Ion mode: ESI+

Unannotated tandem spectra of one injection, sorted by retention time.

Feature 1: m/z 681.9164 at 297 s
680.390 54
680.322 36
679.328 100
678.868 55
678.396 73
678.325 43
674.844 31
664.354 35
430.204 28
295.230 30
278.225 28
239.163 30
215.128 64
199.136 42
189.117 52
159.107 37
133.083 31
89.059 42

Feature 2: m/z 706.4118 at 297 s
706.411 100
704.897 12
704.427 19
703.920 26
703.423 42
703.355 17
694.883 10
686.377 11
655.393 11
645.390 10
644.360 10
627.376 17
607.339 11
293.211 13
239.159 13
215.130 17
199.134 16
133.084 10

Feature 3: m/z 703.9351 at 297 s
702.421 42
701.916 30
701.875 31
701.405 100
700.922 51
700.402 60
685.392 55
627.865 31
606.834 29
531.299 36
391.188 39
348.219 30
277.211 47
259.152 34
239.161 48
215.128 80
133.081 39
109.102 29

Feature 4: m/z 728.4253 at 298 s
728.424 100
726.882 7
726.431 31
725.936 16
725.408 21
690.412 7
646.858 12
629.364 9
415.231 9
321.241 9
277.218 8
239.163 8
227.129 9
215.128 18
215.100 7
213.112 7
199.131 8
177.114 8

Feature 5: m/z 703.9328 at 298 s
702.390 42
701.924 19
701.417 100
700.403 22
459.220 24
357.236 28
347.212 19
302.199 20
265.150 19
221.137 21
215.128 55
201.112 21
183.139 21
165.084 20
151.109 30
125.095 24
105.068 20
99.042 20

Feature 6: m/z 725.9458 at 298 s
725.941 100
724.398 91
723.973 52
723.428 74
723.389 76
722.417 41
722.348 40
666.364 42
387.219 49
339.254 54
323.263 39
259.152 51
239.161 41
228.132 39
215.130 93
184.071 78
177.111 51
89.060 58

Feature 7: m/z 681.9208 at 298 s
680.356 68
679.425 74
679.376 98
679.331 75
678.379 42
675.379 55
672.388 39
659.381 48
335.138 36
321.193 39
293.073 35
247.146 39
239.160 62
227.134 47
221.141 39
215.129 100
133.087 90
123.114 38

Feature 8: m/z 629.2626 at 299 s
629.263 100
627.338 18
627.259 13
626.326 12
613.359 20
470.157 11
469.154 13
441.160 19
413.126 11
387.239 23
299.056 19
261.045 52
243.029 29
227.128 53
225.020 23
177.113 10
149.097 12
125.094 25

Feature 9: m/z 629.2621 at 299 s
629.269 100
627.346 28
627.263 16
626.355 11
470.160 11
469.148 33
413.124 17
387.233 21
369.218 12
317.068 27
299.057 30
279.055 13
261.041 68
243.029 25
227.130 34
171.098 18
125.094 12
89.057 16

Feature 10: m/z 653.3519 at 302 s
653.349 100
651.411 20
651.370 25
651.323 21
650.432 9
637.282 11
321.241 10
277.217 11
251.130 12
227.126 16
215.129 11
184.078 19
183.100 12
159.117 11
147.079 11
143.105 11
135.079 9
133.086 10

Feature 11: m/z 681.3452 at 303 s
681.345 100
679.454 10
679.396 26
679.331 10
678.901 10
678.412 21
678.377 13
661.390 9
555.215 8
437.214 15
321.231 8
307.195 9
277.219 11
227.126 11
211.099 9
201.113 9
199.134 11
89.059 14

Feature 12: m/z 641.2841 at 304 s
641.286 100
639.333 15
638.406 12
637.382 8
623.351 6
471.189 17
454.181 24
453.178 44
301.102 6
263.081 14
245.069 26
227.129 34
227.058 19
223.068 6
215.123 6
209.048 12
133.086 6
121.066 6

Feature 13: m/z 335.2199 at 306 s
335.219 100
333.208 9
333.179 5
325.162 5
286.099 4
268.037 4
259.064 4
229.068 4
225.034 7
183.957 4
173.092 5
164.119 3
147.117 4
137.054 3
135.104 3
115.085 4
100.970 5
93.067 3

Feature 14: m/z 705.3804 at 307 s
705.381 100
703.423 14
703.383 22
702.929 9
702.414 20
701.912 10
701.414 7
669.383 5
515.265 6
394.231 6
305.152 5
227.129 6
219.146 5
215.127 9
199.132 10
195.126 6
184.072 11
125.101 7

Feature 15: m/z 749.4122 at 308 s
749.410 100
747.450 20
747.300 5
747.097 4
746.947 4
746.453 11
745.451 10
731.382 4
692.399 4
493.267 4
354.224 5
335.229 7
283.193 4
215.133 5
171.098 4
133.084 4
93.070 4
89.058 7

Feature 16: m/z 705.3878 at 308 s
705.385 100
703.421 29
703.384 37
702.914 15
702.417 30
701.915 13
701.419 11
685.380 11
676.911 12
676.391 12
400.250 12
271.152 13
215.128 25
199.133 21
184.076 21
148.085 13
133.088 17
89.058 16

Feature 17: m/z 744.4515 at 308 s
744.446 100
742.928 48
742.455 48
742.394 58
741.930 57
741.417 62
723.426 26
679.403 30
277.221 32
277.170 28
227.134 37
215.125 41
177.113 26
163.075 31
133.088 26
125.097 30
115.054 26
89.058 73

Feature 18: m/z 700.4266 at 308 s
698.901 50
698.406 77
698.359 40
697.874 40
697.407 100
697.308 36
696.404 38
683.398 39
611.318 37
559.327 43
397.255 34
321.248 52
293.214 46
227.124 58
215.128 84
184.076 36
133.082 48
89.057 58

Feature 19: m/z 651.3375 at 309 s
651.334 100
649.390 29
649.331 47
648.862 16
648.409 14
648.358 27
336.223 11
335.224 9
329.160 8
323.258 9
303.184 10
249.049 8
227.129 10
219.118 10
215.131 21
209.149 8
193.125 8
133.085 10

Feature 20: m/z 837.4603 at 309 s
837.463 100
835.515 12
835.477 12
834.463 12
833.958 6
833.517 6
823.789 7
767.533 6
639.379 7
519.278 8
493.782 6
470.244 8
447.229 7
367.190 7
277.211 6
245.144 6
216.131 8
89.059 8

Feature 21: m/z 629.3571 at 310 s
627.372 86
627.334 60
627.257 50
626.331 97
625.841 31
612.345 48
611.341 100
469.244 40
441.247 37
439.232 33
415.237 27
388.247 31
321.246 28
227.131 66
215.130 40
189.115 42
179.108 32
89.057 31

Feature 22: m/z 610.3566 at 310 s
608.391 48
608.316 63
607.816 58
607.420 69
607.369 52
607.307 97
593.371 46
567.343 47
427.360 78
321.243 43
271.159 42
211.137 51
199.136 61
189.110 70
181.079 42
149.137 41
89.059 100
81.066 41

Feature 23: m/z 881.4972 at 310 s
881.499 100
879.545 15
879.495 12
878.555 11
878.461 12
877.510 16
830.112 12
573.323 10
567.277 10
469.328 10
414.220 11
391.256 9
367.217 12
319.100 9
282.271 11
255.164 10
183.118 14
133.086 14

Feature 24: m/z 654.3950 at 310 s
654.400 38
652.863 20
652.404 33
652.354 51
651.868 18
651.379 66
651.330 100
636.393 17
319.228 31
259.203 17
239.164 30
227.130 22
215.126 22
184.075 18
177.114 24
159.118 17
149.097 19
133.079 17

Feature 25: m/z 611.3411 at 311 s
611.342 100
609.363 34
609.328 35
597.354 7
593.875 7
593.340 9
559.811 7
559.302 7
451.237 8
427.232 9
277.214 8
215.134 14
189.115 8
177.117 7
151.109 9
133.087 9
89.058 9
83.083 7

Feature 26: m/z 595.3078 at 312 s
595.310 100
593.327 14
593.283 7
592.858 6
592.398 6
592.339 13
579.359 5
577.867 5
575.275 6
537.310 5
421.215 5
407.203 11
335.218 5
333.192 5
323.254 6
227.166 5
177.113 5
110.032 5

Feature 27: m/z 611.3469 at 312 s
611.343 100
609.846 15
609.321 43
608.334 24
595.332 19
579.325 16
427.230 15
261.162 16
255.017 18
245.155 16
239.164 24
215.129 20
199.135 20
193.121 16
149.096 15
133.104 16
123.080 15
89.059 30

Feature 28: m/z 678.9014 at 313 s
678.897 77
677.379 100
676.915 43
676.387 82
675.891 57
675.413 70
675.380 57
661.397 43
660.422 47
659.422 49
481.268 42
437.220 71
335.216 46
267.156 52
185.081 54
184.071 50
109.100 42
89.058 67

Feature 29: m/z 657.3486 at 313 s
655.449 27
655.397 70
655.319 19
655.037 16
654.389 37
654.332 29
639.332 34
637.372 16
621.319 20
470.243 19
469.244 100
415.230 36
397.226 30
321.243 19
227.130 77
171.104 29
133.091 22
89.059 31

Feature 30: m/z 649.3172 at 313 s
649.324 100
647.428 20
647.385 31
647.301 12
646.424 22
646.381 11
567.351 9
475.239 9
335.216 14
277.233 9
249.117 14
223.140 10
218.071 9
216.132 10
159.091 9
133.089 12
89.057 14
89.037 8

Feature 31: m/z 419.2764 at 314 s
419.276 100
417.263 16
417.217 5
413.165 4
404.217 6
395.162 5
369.144 5
331.929 4
289.131 4
257.195 5
251.123 4
239.166 5
227.070 4
195.134 4
165.094 4
159.114 4
127.051 4
115.092 4

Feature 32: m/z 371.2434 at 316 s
371.245 100
369.317 14
369.261 28
369.204 19
369.184 17
349.192 11
293.213 12
268.264 40
239.162 18
236.098 12
233.043 11
227.132 25
220.092 19
127.113 11
111.081 13
107.083 11
97.098 12
93.068 27

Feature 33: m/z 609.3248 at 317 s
609.327 100
607.399 25
607.344 80
607.307 77
606.410 30
606.359 17
591.860 12
520.304 13
447.308 11
401.216 19
337.238 16
325.275 12
293.214 11
271.122 11
258.153 14
215.128 12
155.109 22
89.058 19

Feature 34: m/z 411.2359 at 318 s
411.232 100
409.296 5
409.266 10
409.220 5
389.191 9
376.134 6
371.198 7
367.214 8
353.164 8
351.158 7
331.138 6
292.116 6
279.182 5
275.164 6
249.096 6
157.091 6
148.121 6
135.079 7

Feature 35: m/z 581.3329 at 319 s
581.329 100
579.346 32
579.257 6
578.336 16
565.333 6
407.196 6
399.233 7
325.276 7
319.206 5
284.228 5
245.137 6
240.135 6
227.128 6
171.104 7
147.119 6
99.042 6
97.062 5
89.057 5

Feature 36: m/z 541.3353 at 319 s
541.335 100
539.805 19
539.358 18
539.316 38
538.429 23
525.311 24
524.344 30
521.333 21
400.242 28
399.236 70
369.225 35
229.140 23
227.126 71
189.114 17
171.104 18
155.105 17
143.107 32
133.085 19

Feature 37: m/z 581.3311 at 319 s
581.328 100
579.353 26
579.296 7
578.399 9
578.364 9
565.326 9
545.362 7
371.243 6
359.265 9
323.260 9
267.156 6
227.130 12
200.142 7
199.138 7
191.108 7
179.117 7
135.079 8
125.093 11

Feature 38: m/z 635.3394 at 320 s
635.341 100
633.816 6
633.421 8
633.361 35
632.872 7
632.807 4
632.358 11
597.428 4
475.231 7
339.255 4
337.240 5
335.223 4
321.248 4
279.227 5
228.111 4
175.112 5
173.133 5
133.089 9

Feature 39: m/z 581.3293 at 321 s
581.328 100
579.345 26
578.379 4
578.338 5
556.859 4
543.367 5
455.234 4
421.260 6
411.194 4
409.225 14
395.199 4
393.235 4
315.197 4
275.198 5
263.241 5
149.093 5
99.042 4
89.056 5

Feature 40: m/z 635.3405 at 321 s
635.338 100
633.359 46
632.838 9
632.379 15
483.313 8
479.771 7
405.255 8
321.251 8
307.264 9
245.140 7
239.166 7
227.129 12
221.138 10
133.084 9
125.097 7
119.084 9
113.092 7
93.070 11

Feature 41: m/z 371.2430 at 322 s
371.245 100
369.237 5
354.222 5
349.006 6
266.188 5
227.127 11
225.117 4
221.198 4
189.110 17
171.102 19
163.076 4
153.091 5
137.093 5
127.110 14
125.095 8
99.043 4
97.102 7
97.062 5

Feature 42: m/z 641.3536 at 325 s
639.341 31
625.345 21
624.345 34
623.339 50
454.249 26
453.250 93
416.236 26
415.235 60
399.235 21
397.222 43
227.125 100
209.120 30
189.112 24
171.097 27
163.109 35
135.115 19
121.100 24
99.077 18

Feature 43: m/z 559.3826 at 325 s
559.383 100
557.370 6
557.310 5
557.279 4
543.303 4
523.314 5
521.359 3
385.228 3
319.190 3
281.226 3
245.157 4
227.130 5
217.149 3
171.100 3
157.083 3
149.130 4
125.095 6
123.112 3

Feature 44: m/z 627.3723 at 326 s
625.358 67
625.034 21
624.337 36
624.032 100
609.364 37
591.353 38
440.277 16
439.269 71
415.234 30
397.219 20
264.182 16
227.127 60
199.134 15
193.127 16
171.101 15
133.082 17
127.080 14
89.057 19

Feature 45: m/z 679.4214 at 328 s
679.423 100
677.862 5
677.408 34
676.436 10
676.387 22
671.346 7
366.193 5
334.215 5
326.275 6
311.022 6
209.151 6
205.010 7
199.131 7
189.103 5
184.073 13
171.095 5
133.086 5
89.057 11

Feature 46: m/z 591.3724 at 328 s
591.367 100
589.345 86
588.389 16
588.331 17
575.326 8
570.343 8
552.318 8
411.331 9
411.242 10
401.227 17
401.186 8
400.236 11
303.180 10
227.133 12
223.114 9
215.134 8
197.129 11
125.095 8

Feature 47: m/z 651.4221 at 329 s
651.418 100
649.437 12
649.362 28
648.892 14
648.391 28
648.362 14
533.291 16
492.307 10
453.261 13
337.239 23
333.203 11
305.246 12
293.211 10
291.194 14
227.123 13
215.156 17
163.091 10
109.100 14

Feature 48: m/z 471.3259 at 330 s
471.329 100
469.313 19
440.042 3
417.211 4
414.143 3
383.247 5
348.157 4
319.227 4
305.117 4
273.124 4
267.108 4
227.137 5
202.127 3
177.069 4
143.108 4
109.098 3
99.081 4
98.984 3

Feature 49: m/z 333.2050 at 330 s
333.200 100
331.343 13
319.098 7
317.209 7
274.211 7
271.216 7
261.123 9
261.083 8
248.093 8
226.108 7
225.048 7
223.128 10
185.104 7
119.097 8
113.060 9
110.104 7
107.083 6
93.066 7

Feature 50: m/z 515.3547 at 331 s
515.354 100
513.336 25
513.288 3
513.211 2
512.395 2
512.330 6
496.344 2
470.900 2
465.258 2
215.128 2
205.081 2
196.252 2
177.123 2
149.024 2
132.972 3
125.099 2
109.101 2
95.083 2

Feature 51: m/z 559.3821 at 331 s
559.379 100
557.363 21
557.303 4
556.364 3
556.318 4
543.317 2
540.843 3
539.315 3
371.199 2
319.226 3
291.197 3
278.222 2
277.213 3
263.235 3
227.130 5
225.161 3
213.114 3
177.113 2

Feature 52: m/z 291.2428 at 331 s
291.244 100
238.162 11
237.092 11
235.218 10
235.180 16
231.217 16
190.079 11
180.176 15
175.145 13
166.052 10
164.113 11
163.144 12
141.103 28
123.117 14
121.101 13
105.069 11
95.083 18
81.069 20

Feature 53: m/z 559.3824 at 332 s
559.380 100
557.359 15
557.320 15
556.504 3
556.347 8
541.347 5
540.338 4
521.342 4
514.422 4
435.276 3
419.250 6
319.219 3
313.272 4
227.132 6
190.996 5
133.077 6
109.101 4
89.056 4

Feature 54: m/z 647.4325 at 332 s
647.435 100
645.378 31
645.310 12
644.384 16
638.353 6
629.434 7
629.380 6
464.261 5
448.277 12
331.129 6
291.199 7
283.164 6
260.168 6
259.172 6
193.127 6
133.067 6
125.096 7
99.042 6

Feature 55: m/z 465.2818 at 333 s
465.278 100
463.299 12
463.277 7
463.217 7
462.167 6
459.165 8
458.167 7
440.152 7
417.129 7
411.190 6
381.119 6
257.095 8
221.112 6
212.138 8
179.110 6
109.102 9
105.042 7
81.068 8

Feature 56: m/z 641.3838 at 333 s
641.379 100
639.434 23
639.373 47
639.340 26
638.402 17
638.338 21
623.342 23
607.346 16
453.249 29
429.305 19
414.213 16
399.238 22
339.166 16
305.249 26
139.113 16
133.087 41
101.063 16
89.059 24

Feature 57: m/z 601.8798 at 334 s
600.347 71
599.362 100
598.370 41
592.859 23
581.409 26
462.829 21
445.253 36
415.249 27
415.201 22
291.191 21
255.229 21
239.122 21
238.144 25
209.086 28
179.108 27
155.108 23
139.046 35
89.057 51

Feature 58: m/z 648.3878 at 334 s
648.391 100
646.432 23
646.372 14
645.412 57
645.325 21
629.427 16
628.439 20
628.386 16
599.372 16
517.325 15
331.194 13
305.253 14
259.167 14
231.101 14
169.105 14
133.085 17
123.043 14
109.067 14

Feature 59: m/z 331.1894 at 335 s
331.185 100
329.182 9
314.674 9
312.176 10
312.136 10
310.150 8
285.027 8
262.189 13
229.079 13
216.077 11
195.104 8
189.166 9
155.099 10
151.097 9
141.138 10
137.060 8
107.074 9
95.081 8

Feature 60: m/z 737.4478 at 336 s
737.441 100
735.912 15
735.431 55
735.403 48
735.353 14
734.918 33
734.405 39
719.429 17
703.461 15
602.840 17
467.197 26
435.240 25
351.217 18
277.220 21
215.129 25
198.963 21
177.099 20
156.110 19

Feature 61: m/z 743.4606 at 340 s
741.931 51
741.431 62
740.436 34
739.448 29
726.455 28
607.347 32
455.267 33
416.234 31
415.232 100
399.235 52
397.217 47
275.200 31
227.197 34
227.128 84
221.145 25
171.101 28
133.086 25
125.094 40

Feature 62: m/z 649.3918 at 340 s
649.392 100
647.420 44
647.347 29
646.915 21
646.386 39
631.392 13
629.910 18
629.374 14
535.261 9
451.238 10
441.286 9
323.280 9
321.235 13
315.187 9
259.200 9
189.113 11
167.106 10
89.058 21

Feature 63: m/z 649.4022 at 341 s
649.394 100
647.887 29
647.448 27
647.385 44
646.908 17
646.869 13
646.467 12
646.399 29
634.372 9
630.400 16
629.394 17
461.246 13
323.218 11
307.266 20
263.238 15
227.196 12
177.110 17
163.109 10

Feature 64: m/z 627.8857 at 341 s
627.882 100
626.377 26
625.857 35
625.428 16
625.372 72
625.323 28
624.871 29
624.368 30
624.033 26
607.384 20
415.236 16
321.244 15
308.264 17
307.264 37
245.220 15
218.127 14
199.137 18
184.069 18

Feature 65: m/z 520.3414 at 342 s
518.320 27
518.185 12
517.821 36
517.369 13
517.317 54
513.286 10
502.330 7
401.052 7
362.074 9
342.096 7
263.236 8
227.202 6
192.995 6
188.102 6
184.073 100
123.117 10
111.078 6
107.084 7

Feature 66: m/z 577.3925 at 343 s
577.393 100
575.407 4
575.325 7
407.233 4
388.201 4
335.197 6
321.241 4
307.261 8
277.211 5
228.127 5
227.131 7
177.115 11
149.021 4
125.094 4
109.097 4
99.042 5
89.058 9
81.065 6

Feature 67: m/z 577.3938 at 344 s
577.391 100
575.404 6
575.349 12
575.309 8
574.411 7
570.342 7
561.379 9
559.367 6
558.251 5
445.271 5
307.267 19
263.238 6
183.106 5
139.072 7
125.059 5
123.116 5
119.084 8
89.057 10

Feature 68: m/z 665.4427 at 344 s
665.443 100
663.865 6
663.439 8
663.387 13
663.344 20
662.872 5
662.449 5
662.387 6
646.380 6
583.383 5
321.234 8
307.267 7
227.125 10
215.127 5
162.095 5
125.093 5
109.096 5
89.060 7

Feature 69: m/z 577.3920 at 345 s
577.394 100
575.347 11
575.281 9
574.310 9
563.857 5
561.353 4
522.364 4
387.247 4
361.191 5
307.262 15
307.236 5
277.163 5
227.199 4
177.112 9
133.083 8
121.101 4
89.057 4
81.066 5

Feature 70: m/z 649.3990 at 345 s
649.398 100
647.412 26
647.375 33
647.350 31
646.918 21
646.880 14
646.377 25
629.924 11
629.403 22
351.158 16
333.148 10
308.261 15
307.262 29
291.182 8
265.166 10
199.132 14
121.072 8
89.058 9

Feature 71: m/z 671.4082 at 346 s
671.410 100
669.899 31
669.438 23
669.396 45
668.912 18
668.396 25
655.443 11
651.398 18
481.290 8
379.263 9
307.263 25
263.242 11
227.129 12
145.101 11
143.087 8
133.087 9
109.099 7
95.092 9

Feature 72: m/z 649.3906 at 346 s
649.396 100
647.890 8
647.417 19
647.356 37
647.310 12
646.428 7
646.392 16
646.329 7
645.393 9
629.888 10
629.406 20
459.252 6
351.167 6
308.257 7
307.262 17
199.137 7
133.085 8
89.056 8

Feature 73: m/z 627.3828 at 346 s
627.387 100
625.871 21
625.377 24
625.315 10
624.877 14
624.372 21
624.322 9
624.031 38
623.030 10
615.909 7
608.394 11
607.385 16
593.474 8
453.237 7
307.265 36
177.110 7
133.084 8
89.060 8

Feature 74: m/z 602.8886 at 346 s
601.383 100
600.364 24
585.872 27
585.374 23
581.314 25
495.947 22
415.227 19
397.220 28
321.238 27
307.262 76
221.138 20
211.169 20
177.114 27
147.115 19
135.110 20
133.087 29
95.084 26
89.059 25
